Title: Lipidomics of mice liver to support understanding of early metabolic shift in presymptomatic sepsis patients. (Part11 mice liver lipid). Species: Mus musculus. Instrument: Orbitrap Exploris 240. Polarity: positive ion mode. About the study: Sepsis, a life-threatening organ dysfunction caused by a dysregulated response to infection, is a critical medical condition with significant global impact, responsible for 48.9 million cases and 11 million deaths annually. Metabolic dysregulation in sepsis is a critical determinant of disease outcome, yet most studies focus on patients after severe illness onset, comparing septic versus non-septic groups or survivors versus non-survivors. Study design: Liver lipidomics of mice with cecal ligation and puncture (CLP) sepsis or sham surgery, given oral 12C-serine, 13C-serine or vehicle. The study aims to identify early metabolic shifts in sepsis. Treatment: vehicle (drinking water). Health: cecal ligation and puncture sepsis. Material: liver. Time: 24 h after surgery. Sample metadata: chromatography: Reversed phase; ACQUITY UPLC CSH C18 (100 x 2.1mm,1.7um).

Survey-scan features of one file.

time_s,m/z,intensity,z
291,838.559,5.5e5,1
291,438.379,1.7e5,-
292,818.590,1.9e5,-
293,524.432,2.1e5,1
294,529.387,2.0e5,1
294,818.239,2.2e5,1
295,790.211,1.6e6,1
295,783.110,5.9e5,1
295,745.154,4.7e5,1
295,804.226,3.4e5,-
295,805.224,3.0e5,1
297,836.199,4.9e5,1
297,752.545,2.3e5,1
297,696.482,2.2e5,1
298,645.476,3.5e5,2
300,754.538,2.0e6,1
300,519.139,3.1e5,1
300,503.108,1.9e5,1
302,878.570,5.1e5,1
302,786.507,3.6e5,1
304,804.554,1.9e6,1
305,675.544,2.4e5,1
306,429.373,4.0e5,1
306,469.365,3.5e5,-
306,772.549,8.8e5,1
306,470.369,2.0e5,1
307,590.481,1.6e5,1
309,535.170,2.4e5,1
310,778.538,1.3e6,1
311,788.544,4.0e5,1
311,900.559,2.8e5,1
311,672.454,2.1e5,1
314,678.531,2.8e5,-
314,627.424,1.7e5,1
315,686.182,1.0e6,1
316,802.535,4.5e5,1
316,669.155,3.1e5,-
316,670.156,2.6e5,1
316,714.215,2.3e5,1
316,645.475,1.9e5,2
316,864.507,1.7e5,-
316,788.196,2.0e5,1
317,804.226,1.2e6,1
317,783.110,9.4e5,1
317,767.135,8.5e5,1
317,798.562,1.8e5,1
318,818.242,5.0e5,1
318,445.120,3.5e5,-
319,462.147,7.1e5,1
319,701.560,3.4e5,1
319,612.200,2.5e5,-
319,446.120,1.7e5,-
320,790.558,3.9e5,1
320,830.493,3.5e5,1
320,846.460,2.2e5,1
321,826.535,2.4e5,1
322,426.431,1.7e5,-
324,698.274,1.7e6,1
324,593.158,9.9e5,1
324,684.454,4.5e5,1
324,940.229,3.4e5,1
324,355.070,2.3e5,-
324,933.694,2.1e5,-
324,968.260,1.9e5,1
324,714.287,1.8e5,-
325,912.197,7.4e5,1
325,712.292,2.5e5,-
325,762.507,2.3e5,1
325,611.364,2.2e5,1
325,691.172,2.2e5,1
325,704.521,2.1e5,1
325,203.086,2.0e5,-
325,726.304,2.3e5,1
325,713.291,1.9e5,-
325,600.465,1.9e5,-
327,716.229,3.4e5,1
327,834.528,2.3e5,1
329,557.457,4.2e5,1
329,630.546,3.8e5,1
330,837.620,2.4e5,1
331,903.498,2.6e5,1
331,736.491,2.0e5,1
331,859.533,1.1e6,1
331,881.515,8.6e5,1
331,599.504,7.6e5,1
331,897.481,4.9e5,1
331,965.467,2.1e5,1
332,762.180,1.5e6,1
332,754.538,7.7e5,1
332,818.241,5.2e5,1
332,805.226,3.4e5,1
332,767.136,2.6e5,1
333,790.212,1.2e6,1
333,517.903,5.5e5,2
333,804.225,3.8e5,-
333,783.110,2.6e5,1
337,738.507,9.9e5,1
337,768.555,3.4e5,1
339,612.200,3.6e5,1
339,912.197,8.8e5,1
339,915.196,3.8e5,1
340,940.229,4.8e5,-
340,941.229,4.8e5,-
340,942.228,4.7e5,1
340,954.242,2.0e5,1
341,774.564,1.2e6,1
341,968.260,4.6e5,1
341,754.565,5.4e5,1
341,907.531,5.0e5,1
341,698.499,4.9e5,1
341,953.041,1.6e5,-
342,885.549,5.4e5,1
342,726.530,2.7e5,1
342,242.121,2.1e5,-
342,258.098,1.8e5,-
343,852.556,1.7e6,1
343,784.514,1.6e6,1
343,835.533,5.0e5,1
343,625.519,3.7e5,1
343,923.498,2.8e5,1
343,873.481,1.7e5,-
343,857.515,3.1e5,1
343,575.503,3.1e5,1
343,812.523,2.1e5,1
343,806.496,1.9e5,1
344,742.245,1.5e6,1
344,714.215,3.9e5,-
344,715.215,2.9e5,-
345,864.231,3.1e5,-
345,865.231,2.9e5,-
345,866.229,2.7e5,1
345,716.213,2.2e5,1
345,836.199,7.9e5,1
345,752.520,2.3e5,1
346,557.457,3.1e5,1
347,826.535,1.6e5,-
349,954.244,2.1e5,1
349,933.127,1.7e5,1
349,912.197,1.4e6,1
349,940.228,9.0e5,1
350,968.260,6.6e5,1
351,689.559,8.1e5,1
351,810.528,2.4e5,-
351,654.247,7.1e5,1
351,654.509,1.7e5,1
351,445.120,1.7e5,-
352,626.478,4.1e5,1
352,631.434,2.5e5,1
352,371.101,5.0e5,1
352,800.581,2.2e5,1
352,647.407,1.8e5,1
353,878.575,8.9e5,1
354,861.549,2.3e5,1
354,883.531,1.9e5,1
355,517.902,2.4e5,2
355,601.519,1.7e5,-
355,760.512,1.7e5,1
358,762.180,1.6e6,1
358,778.535,1.5e6,-
358,790.211,9.2e5,1
358,804.225,3.0e5,1
358,783.110,2.4e5,1
358,840.507,3.6e5,1
358,818.240,2.0e5,1
358,908.492,1.8e5,-
359,593.157,3.8e5,1
359,846.524,1.8e5,1
362,620.525,2.3e5,-
363,552.462,4.6e5,-
363,580.493,1.8e5,1
363,440.358,1.6e5,-
364,779.539,6.8e5,-
364,810.503,5.7e5,1
364,557.418,5.4e5,-
364,573.391,4.8e5,1
364,902.574,4.5e5,1
364,856.585,3.4e5,-
364,844.526,2.6e5,-
364,892.539,1.9e5,-
364,828.551,1.1e6,1
364,802.536,7.8e5,1
364,687.184,5.9e5,1
364,730.245,4.0e5,1
364,597.134,3.5e5,-
364,371.240,3.2e5,-
364,725.142,3.0e5,-
364,760.564,2.8e5,-
364,797.551,1.9e5,-
365,702.214,1.7e6,1
365,685.187,1.0e6,-
365,595.136,7.6e5,-
365,723.143,4.7e5,-
365,794.510,2.6e5,-
366,686.187,7.6e5,-
366,724.143,3.6e5,-
366,526.431,2.9e5,-
366,777.233,4.9e5,-
368,371.101,6.7e5,-
368,851.166,1.5e6,-
368,738.507,1.5e6,1
368,355.070,1.1e6,-
368,818.570,1.1e6,1
368,268.979,6.2e5,-
368,285.010,4.7e5,-
369,851.144,1.8e6,1
369,877.262,1.6e6,-
369,299.062,1.5e6,-
369,832.584,1.4e6,1
369,891.277,1.0e6,-
369,359.028,9.3e5,-
369,819.211,8.6e5,-
369,227.449,4.6e5,-
369,212.816,4.4e5,-
369,282.905,3.5e5,-
369,864.267,1.7e6,1
369,856.205,5.7e5,-
369,212.566,5.1e5,-
369,445.120,4.1e5,-
369,308.026,3.8e5,-
369,225.043,3.7e5,-
369,558.421,3.5e5,-
370,203.086,1.6e6,-
370,776.233,3.7e5,-
371,762.507,1.6e6,1
371,857.203,6.4e5,1
371,288.922,4.0e5,-
371,223.064,2.7e5,-
371,356.071,2.6e5,-
373,300.145,5.1e5,-
373,350.893,3.3e5,-
373,564.251,3.1e5,1
373,424.363,1.9e5,-
373,830.568,3.2e5,-
373,214.918,2.7e5,-
373,258.098,2.1e5,-
374,602.478,2.6e5,-
375,519.139,3.5e5,1
375,607.434,2.0e5,-
375,654.246,1.9e5,-
375,582.473,6.6e5,1
375,751.583,4.4e5,1
375,376.295,2.1e5,2
375,609.189,1.8e5,-
375,655.248,1.7e5,-
377,724.144,1.2e6,-
377,810.530,3.2e5,1
377,790.560,1.8e5,-
377,232.928,1.7e5,-
377,707.169,7.5e5,1
377,716.230,3.0e5,1
377,728.231,2.5e5,-
377,729.231,2.3e5,-
377,828.553,1.9e5,-
377,623.407,1.8e5,-
378,685.187,2.0e6,1
378,744.261,1.7e6,1
378,725.141,1.1e6,1
378,902.519,2.8e5,1
378,889.526,2.4e5,-
378,793.561,2.0e5,-
379,595.137,1.8e6,1
379,723.143,1.7e6,-
379,865.228,3.4e5,-
379,758.277,3.4e5,-
379,835.536,2.1e5,2
379,613.520,1.8e5,-
379,563.074,1.7e5,-
379,872.539,5.9e5,1
379,740.547,4.3e5,1
379,913.199,3.1e5,-
379,681.473,3.0e5,1
379,840.196,2.9e5,-
379,966.527,2.5e5,-
379,570.458,2.4e5,-
379,840.624,2.3e5,-
379,996.479,1.9e5,-
379,763.068,1.8e5,-
379,848.514,1.8e5,-
380,768.554,1.8e6,1
380,866.522,1.0e6,1
380,726.530,9.9e5,1
380,890.576,8.8e5,1
380,410.762,4.3e5,2
380,371.240,4.1e5,-
380,801.544,3.6e5,2
380,841.625,2.6e5,-
380,475.741,2.5e5,-
380,820.174,2.4e5,1
380,918.484,2.0e5,-
380,856.491,1.7e5,1
380,350.254,1.7e5,-
381,820.526,1.5e6,1
381,836.199,1.4e6,1
381,750.507,7.9e5,1
381,864.230,5.2e5,-
381,934.511,4.5e5,1
381,938.532,3.9e5,1
381,866.228,3.8e5,1
381,805.051,3.4e5,-
381,862.510,2.8e5,1
381,770.063,2.5e5,2
381,819.172,2.4e5,-
381,543.340,2.3e5,-
381,1002.499,2.1e5,-
381,440.358,2.1e5,-
381,228.105,1.8e5,-
381,600.468,1.7e5,-
381,912.196,3.5e5,-
381,914.198,3.5e5,1
381,986.215,2.0e5,-
381,967.530,1.8e5,-
381,810.602,1.6e5,-
382,940.230,1.7e5,1
383,787.078,2.2e5,-
383,714.507,1.9e6,1
385,450.431,3.0e5,1
386,522.150,2.0e5,1
388,626.216,1.4e6,1
388,761.201,2.3e5,1
388,892.260,1.7e5,1
389,760.199,2.5e5,-
389,607.433,2.2e5,-
389,654.246,2.1e5,-
389,602.478,3.1e5,1
390,629.216,2.7e5,-
392,758.276,1.1e6,1
392,728.230,6.2e5,1
392,563.074,4.4e5,1
392,717.229,4.2e5,-
392,652.146,3.2e5,-
392,718.227,3.2e5,1
393,734.242,1.6e6,1
393,769.140,2.2e5,-
394,685.187,1.4e6,1
394,669.175,1.2e6,1
394,716.229,6.0e5,-
394,579.106,3.7e5,1
394,653.144,2.3e5,1
394,612.164,2.1e5,1
394,668.177,1.6e6,-
394,651.145,5.2e5,-
394,755.220,2.3e5,-
394,556.442,2.0e5,-
394,673.422,1.9e5,-
394,992.739,1.7e5,-
395,657.449,4.1e5,1
395,866.576,2.9e5,-
395,376.395,2.6e5,-
395,814.537,2.5e5,-
395,968.261,2.2e5,-
395,846.524,1.8e5,-
395,220.935,1.7e5,-
396,759.589,1.8e6,1
396,778.535,1.6e6,1
396,652.494,9.6e5,1
396,798.529,5.0e5,1
396,833.588,3.7e5,-
396,680.522,3.0e5,1
396,915.196,2.1e5,-
396,570.547,1.1e6,1
396,742.561,6.7e5,1
396,912.197,3.3e5,1
396,840.506,2.3e5,1
396,772.548,2.1e5,-
396,816.585,2.1e5,1
397,776.522,1.5e6,1
397,788.522,4.4e5,1
397,882.600,3.2e5,1
397,763.509,2.2e5,-
397,757.647,2.1e5,-
397,659.993,2.0e5,-
398,397.754,2.8e5,-
398,824.540,1.9e5,1
398,794.569,1.6e6,1
398,678.509,1.3e6,1
398,752.522,6.5e5,1
398,683.464,3.6e5,1
398,338.342,2.1e5,-
398,699.438,1.7e5,-
399,780.552,6.7e5,1
399,371.241,5.9e5,-
399,331.248,3.0e5,1
399,820.584,1.6e5,-
400,371.264,8.3e5,2
400,858.600,3.2e5,-
400,834.575,2.8e5,1
400,730.535,2.6e5,-
400,659.492,2.3e5,1
400,766.575,1.8e5,-
400,786.506,6.9e5,1
400,768.554,6.3e5,1
400,561.452,2.6e5,-
401,722.548,4.1e5,2
401,337.274,4.0e5,-
401,620.525,3.9e5,-
401,1000.270,1.8e5,-
402,714.506,1.6e6,-
402,599.407,1.3e6,1
402,606.509,1.3e6,1
402,836.543,7.2e5,-
